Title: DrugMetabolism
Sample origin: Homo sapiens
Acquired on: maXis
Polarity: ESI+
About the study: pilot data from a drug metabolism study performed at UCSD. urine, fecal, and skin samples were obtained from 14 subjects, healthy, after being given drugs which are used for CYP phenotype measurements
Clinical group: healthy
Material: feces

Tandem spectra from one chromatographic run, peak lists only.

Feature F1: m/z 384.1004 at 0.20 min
MZ I
149.0571 100.0
361.0247 52.7
218.9791 42.9
225.0604 32.0
355.0956 27.6
341.0307 27.1
351.0209 25.6
232.9225 25.1
329.9976 19.2
184.9687 17.2
319.9872 16.8
332.0135 16.8
354.9456 16.8
350.0195 15.8
207.0454 15.3
247.9225 15.3
271.9823 15.3
343.0150 15.3
105.0258 14.3
313.0220 13.3
332.6733 13.3
121.0096 12.8

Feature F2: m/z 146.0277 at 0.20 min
MZ I
130.0847 100.0
84.0759 39.0
134.0536 8.4
143.0600 8.2
128.0200 7.1
84.9540 6.8
101.1059 6.8
88.9827 6.0
131.0893 5.5
128.9961 4.9
101.0442 4.6
127.0419 4.6
104.9980 4.4

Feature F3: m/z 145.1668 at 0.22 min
MZ I
145.1679 100.0
86.0917 49.1
130.0823 8.9
129.0986 4.2
129.1136 2.7
128.0721 2.6
84.9572 2.6
87.0964 2.4
126.9868 2.4
84.0762 2.3
87.0366 2.1
134.9998 2.0

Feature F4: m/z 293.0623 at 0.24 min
MZ I
293.0610 100.0
203.0539 30.8
175.0404 12.5
274.1308 10.8
273.1450 8.0
112.8922 7.6
179.0474 7.0
291.1517 7.0
84.0741 6.4
173.0921 5.8
195.0787 5.8
218.0835 5.8
161.0962 5.6
187.0698 5.4
236.0381 5.4
291.1894 5.1
166.0554 5.0
229.0683 5.0
212.0285 4.9
239.0480 4.9
115.0294 4.7
206.0371 4.7

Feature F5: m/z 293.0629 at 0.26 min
MZ I
293.0610 100.0
203.0506 33.1
273.1455 20.9
291.1526 18.1
147.1078 14.6
291.1121 12.7
274.0857 11.1
274.1455 9.4
159.0255 9.0
153.0938 8.4
166.0834 8.4
114.0643 8.0
216.1224 7.8
198.0539 7.6
213.0849 7.6
247.0712 7.6
158.9993 7.4
252.1051 7.4
139.0383 7.2
192.0346 7.2
276.1209 7.2
205.0529 7.0

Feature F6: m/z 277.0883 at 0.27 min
MZ I
277.0886 100.0
258.1080 3.4
216.0889 2.5
130.0865 2.3
84.0757 2.1
118.0839 2.1
275.1328 2.0
233.1088 1.9
142.0829 1.6
260.1057 1.6
147.0694 1.6
259.0924 1.5
240.0890 1.5
151.0426 1.4
156.0327 1.4
204.0739 1.4
213.1186 1.4
235.1395 1.3
245.1046 1.3
165.0545 1.2
258.1458 1.2
198.0872 1.2

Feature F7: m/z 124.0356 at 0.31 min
MZ I
124.0347 100.0
121.0330 8.4
84.9650 5.8
106.0358 4.0

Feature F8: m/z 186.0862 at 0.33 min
MZ I
186.0851 100.0
116.0680 21.0
115.0489 20.3
84.0768 18.0
168.0644 17.0
123.0900 12.7
182.0333 10.7
95.0438 9.0
140.9847 9.0
167.0651 9.0
156.0755 8.7
158.0778 8.7
170.0462 8.7
171.0954 8.3
82.0551 8.0
142.0819 8.0
169.0625 8.0
99.9614 7.7
139.0339 7.3
114.0478 7.0
143.9567 7.0
84.0394 6.7

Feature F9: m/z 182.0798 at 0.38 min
MZ I
165.0527 100.0
136.0725 90.4
182.0782 50.3
123.0406 17.4
119.0470 10.5
147.0418 7.2
137.0771 6.7
166.0574 5.7

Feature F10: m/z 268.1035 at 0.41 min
MZ I
136.0591 100.0
268.1052 57.3
137.0424 45.2
137.0620 17.9
152.0539 6.5
130.0897 5.8
118.0810 5.5
216.1046 5.3
266.1735 5.0
224.1060 4.6
167.1454 4.3
252.0840 4.3
223.0976 4.1

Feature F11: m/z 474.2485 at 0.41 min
MZ I
132.0989 100.0
163.0724 32.4
472.1854 16.0
86.0924 14.3
134.1047 12.8
309.1086 9.9
215.0814 9.6
133.1016 9.3
134.0426 9.0
209.1252 8.5
258.1411 8.5
353.6708 8.5
167.0883 8.2
428.0653 8.2
471.2119 8.2
149.0708 7.9
284.0756 7.6
360.0234 7.6
360.1296 7.6
375.2210 7.3
377.1893 7.3
229.1168 6.7

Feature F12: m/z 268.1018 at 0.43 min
MZ I
137.0433 100.0
136.0575 77.0
268.1054 29.5
152.0545 18.9
223.0994 9.1
169.0273 6.9
219.0775 6.5
119.0298 5.9
217.0352 5.9
215.1312 5.5
251.0807 5.5
125.0237 5.3
138.0456 5.3
166.0464 5.3
179.0663 5.3
87.0392 5.1
225.1232 5.1
254.0812 5.1
124.0356 4.7
137.0001 4.7
248.0785 4.5
197.0825 4.3

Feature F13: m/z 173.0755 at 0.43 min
MZ I
173.0759 100.0
155.0367 12.8
140.0633 9.0
155.0635 7.2
128.0998 6.9
150.0909 6.6
87.0964 6.3
131.9982 5.4
129.1005 5.1

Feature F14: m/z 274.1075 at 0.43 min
MZ I
274.1049 100.0
215.0946 14.9
200.0681 7.5
216.0959 4.6
141.0194 4.2
175.0694 4.0
252.1362 3.8
267.1597 3.8
254.1426 3.7
267.0164 3.3
253.8204 3.2
217.0511 3.1
240.1134 3.1
86.0926 3.0
182.0992 3.0
132.1006 2.7
145.9494 2.7
146.0569 2.7
253.1405 2.7
264.0626 2.7
98.0205 2.6
142.0983 2.6

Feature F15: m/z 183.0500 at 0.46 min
MZ I
183.0507 100.0
159.9668 34.3
141.9524 27.1
166.0489 18.3
161.1189 13.4
159.9381 10.5
165.0854 10.5
123.0405 9.5
116.9366 8.8
97.9642 8.5
133.9800 8.2
152.0658 8.2
124.0368 7.5
126.0265 7.5
160.9700 7.5
179.9790 7.5
141.0573 6.2
167.0505 6.2
177.9740 6.2
155.0544 5.9
90.9423 5.6
150.0523 5.6

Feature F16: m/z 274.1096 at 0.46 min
MZ I
274.1073 100.0
215.0909 44.4
237.0694 12.0
177.0902 10.0
150.0547 9.7
114.1227 9.4
227.0817 9.1
248.1356 9.1
257.1144 8.5
172.1507 8.3
125.0691 8.0
159.0814 7.7
213.1013 7.7
216.0955 7.7
139.0377 7.4
178.1335 7.4
272.1684 7.4
172.9671 7.1
192.1025 7.1
246.0200 7.1
220.0900 6.8
118.0844 6.6

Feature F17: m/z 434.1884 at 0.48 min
MZ I
434.1899 100.0
323.1553 8.0
175.1025 6.5
337.0977 6.4
347.1656 6.2
416.1975 6.2
183.1904 6.0
227.0673 6.0
290.1351 6.0
373.1324 5.9
127.1173 5.7
202.0887 5.7
310.1508 5.7
432.1541 5.7
272.9724 4.7
398.1737 4.5
325.0267 4.3
336.1331 4.3
288.1167 4.2
293.0912 4.2
145.0609 4.0
154.0202 4.0

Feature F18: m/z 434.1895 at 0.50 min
MZ I
434.1858 100.0
416.1747 9.1
432.1744 7.1
205.0801 6.9
323.1601 6.1
398.1567 4.3
431.2260 4.3
332.1681 3.9
352.1195 3.8
306.9529 3.7
200.0670 3.6
275.0748 3.5
347.1394 3.2
81.0286 3.1
167.0604 3.1
392.1803 3.1
392.2385 3.1
257.1113 3.0
388.1707 3.0
232.0915 2.8
289.1264 2.8
323.1355 2.8

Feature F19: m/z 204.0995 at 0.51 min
MZ I
204.1006 100.0
86.0923 37.2
84.0773 7.3
120.0746 7.1
187.0950 6.5
166.0940 6.2
130.0748 5.6
201.0299 5.3
81.0637 5.1
118.0571 4.9
161.1029 4.7
87.0979 4.5
117.0872 4.5
129.0952 4.5
191.0228 4.5
148.0578 4.0
177.0266 3.8
188.0639 3.6

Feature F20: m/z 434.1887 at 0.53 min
MZ I
434.1875 100.0
417.1642 6.2
375.1593 5.7
201.0658 5.3
323.1563 4.6
127.0839 4.2
374.1639 4.1
223.1028 3.9
257.1953 3.9
342.8204 3.5
301.1494 3.4
397.1913 3.4
432.2440 3.4
259.0859 3.3
261.0817 3.3
324.0929 3.3
202.1187 3.2
264.0671 3.1
381.1500 3.0
337.0148 2.9
391.1586 2.9
392.1999 2.9

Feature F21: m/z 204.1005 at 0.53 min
MZ I
204.1012 100.0
120.0882 7.1
86.0934 5.8
180.1274 5.5
163.0383 4.8
98.0938 4.6
158.0952 4.6
150.0982 4.3
157.0438 4.3
186.0769 4.3
86.0796 4.1
160.9682 3.6
187.0968 3.5
172.0643 3.3
175.0221 3.1
185.0382 3.0
83.0450 2.8
115.0344 2.8
201.1127 2.8

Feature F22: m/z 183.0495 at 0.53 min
MZ I
183.0499 100.0
159.9657 42.3
141.9563 24.5
155.0571 12.3
97.9647 11.7
172.0423 10.9
159.0028 9.5
133.0321 9.2
170.0031 6.4
107.9409 6.1
140.9570 6.1
149.9463 6.1
81.0610 5.9
92.9471 5.9
142.9617 5.9
151.0560 5.9
86.9489 5.6
143.9913 5.6
137.0788 5.3
165.0540 5.3
106.9379 4.7
138.9783 4.7

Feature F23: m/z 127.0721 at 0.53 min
MZ I
127.0717 100.0
109.0612 30.4
81.0646 13.7
84.9550 7.9
82.0615 6.4
110.0658 5.5

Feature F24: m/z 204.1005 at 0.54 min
MZ I
204.1013 100.0
120.0763 12.5
192.0421 8.1
196.1101 6.8
112.1066 6.4
174.9938 5.8
148.0553 5.6
101.0563 5.4
95.0545 5.2
182.1303 5.2
197.0783 5.0
133.0588 4.6
84.9524 3.8
123.0784 3.8
136.0719 3.8
161.0682 3.8
129.0900 3.6
158.0826 3.6
186.0061 3.6
103.0474 3.2

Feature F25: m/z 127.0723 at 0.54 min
MZ I
127.0710 100.0
81.0631 33.5
109.0614 22.2
84.9570 8.5
110.0672 7.2
104.9638 5.9
97.0252 5.2

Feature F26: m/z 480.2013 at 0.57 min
MZ I
166.0847 100.0
337.1035 14.3
120.0763 11.9
149.0508 8.8
121.0838 6.3
241.0946 4.8
291.0914 4.7
477.1548 4.7

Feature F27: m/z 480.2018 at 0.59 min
MZ I
166.0844 100.0
120.0770 25.1
167.0879 20.7
149.0583 12.4
480.1956 7.4
272.0755 7.3
437.0187 5.8
331.1415 5.5
121.0794 5.3
148.0516 5.3
337.0964 5.0
103.0533 4.6
254.9426 4.6
318.0751 4.6
361.0657 4.6
417.2513 4.6
120.0421 4.4
381.1222 4.4
463.0850 4.2
283.0771 4.1
293.1157 4.1
463.1949 4.1

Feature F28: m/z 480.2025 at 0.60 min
MZ I
166.0839 100.0
120.0780 28.2
167.0889 16.2
277.0869 4.5

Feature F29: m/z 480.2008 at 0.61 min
MZ I
166.0834 100.0
167.0862 14.5
120.0786 11.3
149.0582 10.1
337.1077 5.5
295.1827 4.7
475.2025 4.7
145.0454 4.6
143.0489 4.5
166.1104 4.5
334.9655 4.5
374.0989 4.3
406.1843 4.3
211.0371 4.2
213.1221 4.0

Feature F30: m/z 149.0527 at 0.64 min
MZ I
131.0456 100.0
105.0292 98.4
103.0496 50.8
107.0449 35.5
121.0622 26.6
104.0509 19.3
123.0513 16.1
94.0680 12.9

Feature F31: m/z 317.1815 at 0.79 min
MZ I
149.0562 100.0
200.1386 38.6
150.0583 21.8
228.1310 12.0
105.0263 8.3
171.1114 7.2
143.1141 6.5
166.0864 6.5
183.1071 5.9
116.0673 5.4
157.0815 5.2
278.1417 5.2
307.1391 5.2
282.1391 5.0
202.1320 4.8
229.1349 4.8
106.0294 4.6
189.0270 4.4
200.1130 4.4
212.0257 4.4
283.1324 4.4
227.0825 4.3

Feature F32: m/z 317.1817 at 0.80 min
MZ I
149.0583 100.0
200.1352 18.8
105.0259 15.1
183.1118 13.8
228.1326 12.6
150.0597 12.0
283.1234 11.0
85.0435 7.4
146.0433 7.2
155.1147 7.2
173.0883 6.8
229.1383 6.8
86.0946 6.6
130.0437 6.4
149.0257 6.4
141.1022 6.2
241.1118 6.0
203.1332 5.8
179.0116 5.6
300.1392 5.4
157.1288 5.2
315.1275 5.2

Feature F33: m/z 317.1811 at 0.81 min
MZ I
149.0582 100.0
86.0938 15.2
228.1321 14.3
200.1391 13.5
229.1390 11.0
105.0292 10.8
201.1235 7.9
171.1062 6.3
125.0183 5.7
246.0262 5.7
280.9958 5.7
315.1477 5.5
219.1254 5.0
202.1385 4.8
276.1292 4.8
247.1202 4.6
244.1196 4.4
225.0772 4.0

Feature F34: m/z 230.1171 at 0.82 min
MZ I
230.1166 100.0
130.9917 11.3
208.0071 9.0
137.0384 8.1
196.0525 7.6
148.9510 7.3
84.0406 6.7
105.0329 6.7
202.0584 6.7
197.0113 6.4
201.0546 6.4
213.1564 6.4
225.0934 6.4
176.0141 6.1
216.0937 5.8
213.0945 5.5
178.9665 5.2
183.0426 5.2
211.0701 4.9
187.9676 4.7

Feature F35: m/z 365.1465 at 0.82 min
MZ I
159.0110 100.0
171.0649 80.0
131.0546 74.3
244.1365 74.3
159.0738 71.4
300.8592 68.6
301.0682 65.7
161.9659 62.8
167.0310 62.8
188.0585 60.0
227.8459 54.3
276.1368 54.3
307.0882 54.3
329.0643 54.3
130.0846 48.6
182.0615 48.6
304.1049 48.6
256.8654 45.7
348.1143 45.7

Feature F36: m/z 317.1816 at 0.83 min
MZ I
149.0569 100.0
150.0607 49.1
315.1013 12.1
283.1180 11.1
166.0804 9.7
183.1132 8.7
151.0605 8.5
315.1377 8.5
138.0885 7.4
155.1097 6.8
200.1357 6.8
200.1093 6.6
182.1210 6.2
228.1345 6.2
228.1033 5.8
86.0907 5.6
203.1335 5.6
282.0496 5.6
209.0546 5.4
309.0502 5.4
250.0407 5.2
240.1286 5.0

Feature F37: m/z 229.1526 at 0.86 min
MZ I
229.1562 100.0
149.0634 41.3
187.0430 22.2
193.1274 22.2
141.0272 20.6
129.0984 19.8
213.0713 19.8
84.0425 19.0
123.0402 19.0
196.1157 19.0
156.0462 18.2
135.9392 15.9
137.0614 15.9
210.0947 15.9
215.0957 15.9
200.0707 14.3
194.9534 13.5
204.9695 12.7

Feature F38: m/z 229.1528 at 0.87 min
MZ I
149.0555 100.0
186.9537 71.3
200.0587 54.2
163.9364 42.6
182.1176 39.4
130.0829 35.1
127.0436 31.9
215.0949 29.8
117.9307 26.6
189.0313 26.6
196.9868 26.6
200.1396 26.6
128.9529 25.5
168.0633 24.5
115.0830 21.3
200.9733 21.3
97.0566 20.2
195.0498 20.2
225.0921 20.2
226.1551 20.2
211.1397 18.1
214.0910 18.1

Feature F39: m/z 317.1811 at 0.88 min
MZ I
149.0558 100.0
228.1344 18.4
150.0636 16.4
200.1360 16.4
143.1143 16.2
148.0700 9.9
300.1209 9.7
173.1233 8.5
297.0535 8.5
206.9734 6.8
273.0593 6.5
115.0468 6.3
199.0223 6.3
215.0901 6.3
186.1064 6.0
248.9036 5.8
183.1119 5.6
270.8936 5.6
283.0334 5.6
171.1082 5.3
200.0918 5.3
263.2388 5.3

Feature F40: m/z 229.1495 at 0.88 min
MZ I
215.0944 100.0
149.0561 66.6
197.1025 30.4
206.9569 30.4
198.9943 25.5
150.0608 23.5
105.0323 21.6
149.0169 20.6
170.0572 19.6
193.0532 19.6
163.9326 18.6
194.0480 18.6
186.9882 16.7

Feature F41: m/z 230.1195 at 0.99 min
MZ I
230.1182 100.0
215.1007 11.7
202.9449 11.1
181.0207 10.8
110.0623 10.2
211.1049 10.2
199.0804 9.5
184.0958 8.6
155.1016 8.3
169.0508 8.3
193.0817 7.6
197.0423 7.6
131.0058 7.3
147.1134 7.0
86.0918 6.3
105.0301 6.3
129.0990 6.3
135.9671 5.1
187.8792 5.1

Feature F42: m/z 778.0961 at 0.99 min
MZ I
157.0802 100.0
159.0891 14.5
643.9955 12.6
681.5657 10.4
700.1332 7.6
601.4626 7.3
158.0864 6.9
725.8898 6.9
593.1244 6.6
610.6478 6.6
643.9315 6.6
267.1092 6.3
296.8810 6.3
585.5515 6.3
319.9249 6.0
475.4584 6.0
273.0431 5.7
469.1109 5.7
482.0555 5.7
675.5626 5.7
428.9648 5.4
624.9042 5.4

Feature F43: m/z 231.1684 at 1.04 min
MZ I
86.0919 100.0
215.0897 58.6
135.0988 23.5
208.9524 20.7
85.0240 19.3
231.1723 19.3
215.9617 17.3
164.0659 14.5
200.0667 14.5
118.0862 13.8
188.0340 12.4
216.0743 11.7

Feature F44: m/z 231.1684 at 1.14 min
MZ I
86.0898 100.0
231.1713 51.8
215.0938 28.6
209.0624 22.6
118.0805 19.0
188.9777 17.9
227.9613 17.3
218.1412 16.1
138.1248 14.3
229.1531 14.3
183.0616 13.7
203.0251 13.1
208.1116 13.1
185.1635 11.9
200.0681 11.9
86.0642 9.5
198.0201 9.5

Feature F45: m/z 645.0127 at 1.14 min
MZ I
645.0100 100.0
149.0573 97.1
402.4253 54.3
541.5569 50.0
557.4816 40.0
536.9903 38.6
643.2360 38.6
335.1393 37.1
451.0470 37.1
470.9935 37.1
544.0103 34.3
416.0634 32.8
529.8842 32.8
347.0964 31.4
641.1623 31.4
329.1365 27.1
334.9997 27.1
378.0911 24.3
388.9149 24.3
452.0447 24.3
515.8842 22.9
643.1688 22.9

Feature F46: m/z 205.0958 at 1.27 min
MZ I
188.0696 100.0
205.0963 19.1
146.0574 16.7
189.0720 6.0
144.0793 5.6

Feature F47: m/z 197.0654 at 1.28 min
MZ I
197.0671 100.0
101.1031 10.7
193.0294 10.1
170.0718 9.7
106.0617 9.4
151.0745 9.4
190.9881 8.8
140.0408 8.5
82.0614 8.2
175.9641 8.2
170.9340 7.9
174.9679 7.6
157.9909 7.2
105.0305 6.9
137.0563 6.9
182.0343 6.3
136.0697 6.0
152.0613 6.0
136.0423 5.0

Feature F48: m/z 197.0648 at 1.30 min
MZ I
197.0645 100.0
140.0385 13.0
160.9960 11.8
172.9745 10.1
156.0308 9.5
190.9588 8.9
174.0791 7.8
133.0852 7.5
130.0834 6.9
139.0076 6.9
140.0125 6.3
175.0146 6.3
181.0484 6.1
105.0292 5.8
154.9644 5.8
179.0947 5.8
192.9756 5.2

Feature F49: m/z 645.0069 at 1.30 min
MZ I
315.1241 100.0
226.0721 97.0
337.1018 97.0
526.5054 97.0
544.8323 97.0
410.0265 90.9
306.0912 87.9
533.7623 84.9
332.0367 78.8
450.1853 75.8
503.0432 72.7
346.9817 69.7
440.8599 69.7
316.1262 66.7
397.1015 63.7
468.9967 63.7
543.1117 63.7
423.4156 60.6
433.6898 60.6
211.0402 54.5
320.9957 54.5
462.8486 51.5

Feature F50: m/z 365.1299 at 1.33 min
MZ I
365.1350 100.0
229.1302 5.4
309.0529 4.9
241.9900 4.8
347.1291 4.6
336.8982 4.4
295.8896 4.1
328.0605 3.9
360.2852 3.7
363.1485 3.7
321.7224 3.6
318.9628 3.4
317.0170 3.2
337.0117 3.2
323.1061 3.1
252.0573 2.9
288.0446 2.9
303.0907 2.9
321.0526 2.7

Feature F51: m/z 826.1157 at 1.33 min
MZ I
622.0278 100.0
205.0944 20.9
540.0088 11.0
623.0325 8.7
188.0636 7.7
290.0265 7.7
207.0630 7.5
624.0336 7.3
264.0463 6.5
211.0561 6.3
475.9823 6.3
290.9109 5.7
599.1055 5.7
505.5680 5.3
595.1072 5.1
636.8802 4.9
694.8233 4.9
594.7155 4.7
557.6128 4.3

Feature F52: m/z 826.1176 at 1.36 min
MZ I
622.0255 100.0
623.0480 18.7
188.0661 10.7
205.0923 9.4
540.1761 6.5
644.0181 6.5
412.0329 5.6
166.0526 5.1
566.8457 5.1
597.0435 5.1
687.3585 4.7
470.1761 4.5
485.0266 4.5
600.9544 4.5
652.6426 4.5
255.1168 4.2
337.0729 4.2
735.8651 4.2
506.9765 4.0
519.1794 4.0
658.3901 4.0
710.3895 4.0

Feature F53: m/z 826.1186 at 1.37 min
MZ I
622.0274 100.0
188.0663 35.1
610.4139 16.0
623.0241 14.9
157.0848 12.2
205.0969 11.3
260.0452 10.2
382.0521 10.2
417.0207 9.7
575.9319 9.4
648.3735 8.8
624.0350 8.3
561.1283 8.0
565.4609 8.0
221.0972 7.5
699.4097 7.5
230.9260 6.9
323.0911 6.6
574.4958 6.6
611.7762 6.6
583.0923 6.4
620.8313 6.4

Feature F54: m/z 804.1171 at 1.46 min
MZ I
183.0972 100.0
184.0960 19.0
644.0031 11.5
184.1157 9.4
337.1100 9.2
300.1270 8.0
182.1192 7.5
486.9377 7.5
181.0886 7.0
249.1593 7.0
476.0659 6.6
471.9283 6.3
432.1744 6.1
183.0631 5.9
305.9910 5.9
603.9126 5.9
435.9746 5.2
447.9233 5.2
483.2061 5.2
338.1030 4.5
700.1947 4.5
569.0142 4.2

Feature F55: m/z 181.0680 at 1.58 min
MZ I
181.0692 100.0
141.9529 10.4
159.9717 6.5
137.0551 5.0
171.0818 4.8
139.9695 4.5
140.9504 3.7
163.0455 3.3

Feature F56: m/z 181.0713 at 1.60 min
MZ I
181.0694 100.0
159.9650 27.0
141.9530 12.6
157.0484 9.5
130.9621 8.8
139.9696 7.1
135.0498 6.3
123.0387 5.4
177.9711 3.9

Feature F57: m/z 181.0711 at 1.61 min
MZ I
181.0685 100.0
141.9532 16.7
84.9549 7.0
157.9729 6.6
157.0558 6.4
152.9513 6.2
114.0403 6.0
124.0471 6.0
159.9650 5.8
172.9693 5.4
82.0605 4.1
165.0826 4.1
107.9403 3.5
128.9462 3.5
130.9645 3.5
113.9640 3.3

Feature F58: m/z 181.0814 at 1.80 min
MZ I
181.0806 100.0
84.9548 17.9
141.9563 17.6
90.9393 16.9
159.9695 13.2
99.9418 11.5
113.9591 11.2
165.0561 11.2
131.9605 10.8
161.9842 10.1
140.9458 9.1
141.1313 8.1
172.0893 7.4
139.9592 7.1
135.0569 6.8
167.0417 6.8
131.9792 5.4

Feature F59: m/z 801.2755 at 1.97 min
MZ I
400.1230 100.0
621.2119 64.0
418.1279 25.5
204.0825 20.9
644.0135 19.0
178.0501 14.6
586.1719 13.3
183.0970 12.5
304.0617 11.7
127.0628 11.1
340.1110 11.1
382.1152 10.3
358.1070 10.0
181.0808 9.8
622.2090 9.8
401.1290 9.5
299.0971 8.7
217.0082 8.1
234.0861 8.1
581.5581 7.6
640.7943 7.3
144.0616 7.0

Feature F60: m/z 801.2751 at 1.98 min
MZ I
621.2228 100.0
400.1338 42.0
622.2133 40.5
418.1346 31.4
401.1299 29.9
644.0145 22.7
238.0720 22.4
340.1049 16.6
621.2925 16.0
281.1061 15.1
298.0852 13.9
196.0652 13.3
204.0847 13.0
126.0514 12.1
181.0835 12.1
562.4241 11.5
628.9678 10.0
586.2294 9.7
178.0490 9.4
662.2174 9.4
699.4377 9.4
798.2446 9.4
